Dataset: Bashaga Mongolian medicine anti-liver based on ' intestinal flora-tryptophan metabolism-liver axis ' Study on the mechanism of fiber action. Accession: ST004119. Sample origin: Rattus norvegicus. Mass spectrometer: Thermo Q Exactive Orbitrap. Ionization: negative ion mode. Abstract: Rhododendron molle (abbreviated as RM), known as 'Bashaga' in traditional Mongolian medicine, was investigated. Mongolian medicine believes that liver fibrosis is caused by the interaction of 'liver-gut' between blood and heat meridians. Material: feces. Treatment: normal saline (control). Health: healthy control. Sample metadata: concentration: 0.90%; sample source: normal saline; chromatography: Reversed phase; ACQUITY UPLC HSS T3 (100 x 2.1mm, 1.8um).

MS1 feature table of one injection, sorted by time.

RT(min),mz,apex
4.00,603.2827,8.6e4
4.04,535.3278,3.8e5
4.04,419.2441,3.8e5
4.04,299.1864,3.8e5
4.04,229.1442,3.4e5
4.04,477.2861,2.6e5
4.04,435.2749,2.6e5
4.04,551.3587,2.1e5
4.04,467.2319,1.6e5
4.04,307.1553,1.4e5
4.04,528.3177,1.1e5
4.04,481.2799,1.1e5
4.04,447.2753,1.0e5
4.04,569.3698,7.6e4
4.08,293.1396,4.5e5
4.08,201.8014,3.2e5
4.08,393.2285,2.7e5
4.08,493.3174,1.6e5
4.08,413.1636,1.5e5
4.08,211.1334,1.4e5
4.08,364.2214,1.2e5
4.08,414.2322,1.2e5
4.08,501.2850,1.2e5
4.08,436.2554,1.1e5
4.08,425.2550,6.3e4
4.11,555.2995,3.5e5
4.11,403.2492,3.1e5
4.11,225.1128,2.9e5
4.11,523.3273,2.9e5
4.11,193.0898,2.9e5
4.11,361.2862,2.9e5
4.11,243.1024,2.9e5
4.11,369.2285,2.3e5
4.11,473.0725,1.7e5
4.11,567.2990,1.6e5
4.11,391.2132,8.5e4
4.11,473.2753,6.5e4
4.11,464.3104,6.2e4
4.11,249.8487,5.9e4
4.11,541.2836,5.8e4
4.11,569.3339,5.0e4
4.11,125.8720,4.0e4
4.15,553.3200,2.9e5
4.15,475.2685,2.7e5
4.15,553.3386,2.6e5
4.15,813.4642,1.8e5
4.15,443.2569,1.4e5
4.15,245.0480,1.2e5
4.15,316.1168,1.2e5
4.15,379.2967,1.1e5
4.15,311.1866,1.1e5
4.15,283.1917,9.1e4
4.15,281.1758,9.1e4
4.15,219.8450,8.9e4
4.15,131.0702,8.7e4
4.15,371.1535,7.5e4
4.15,405.2858,7.0e4
4.15,423.2403,5.9e4
4.18,497.3487,2.8e5
4.18,533.3121,2.2e5
4.18,181.1227,1.4e5
4.18,277.1081,1.3e5
4.22,355.2491,3.3e5
4.22,347.1864,2.9e5
4.22,503.2320,2.2e5
4.22,357.2284,1.2e5
4.22,801.3375,8.2e4
4.22,605.2981,7.7e4
4.22,506.3204,7.7e4
4.22,463.2706,7.5e4
4.22,278.6065,6.6e4
4.22,221.8420,5.8e4
4.22,207.8362,5.6e4
4.22,374.1050,5.3e4
4.22,259.1818,4.3e4
4.26,183.1382,4.4e5
4.26,485.2907,4.4e5
4.26,293.1067,3.7e5
4.26,519.3329,1.8e5
4.26,377.1996,1.6e5
4.26,377.2334,1.5e5
4.26,445.1143,1.4e5
4.26,397.2219,1.2e5
4.26,496.3365,6.5e4
4.26,549.3432,5.8e4
4.29,415.1783,2.8e5
4.29,521.3120,2.7e5
4.29,581.2789,2.3e5
4.29,491.3018,2.1e5
4.29,569.3149,1.5e5
4.29,507.3328,1.3e5
4.29,331.2128,1.2e5
4.29,476.2716,6.4e4
4.29,189.8528,3.2e4
4.33,371.2439,3.3e5
4.33,553.2107,3.1e5
4.33,435.2869,2.5e5
4.33,343.1189,2.5e5
4.33,395.2441,1.9e5
4.33,487.2376,1.6e5
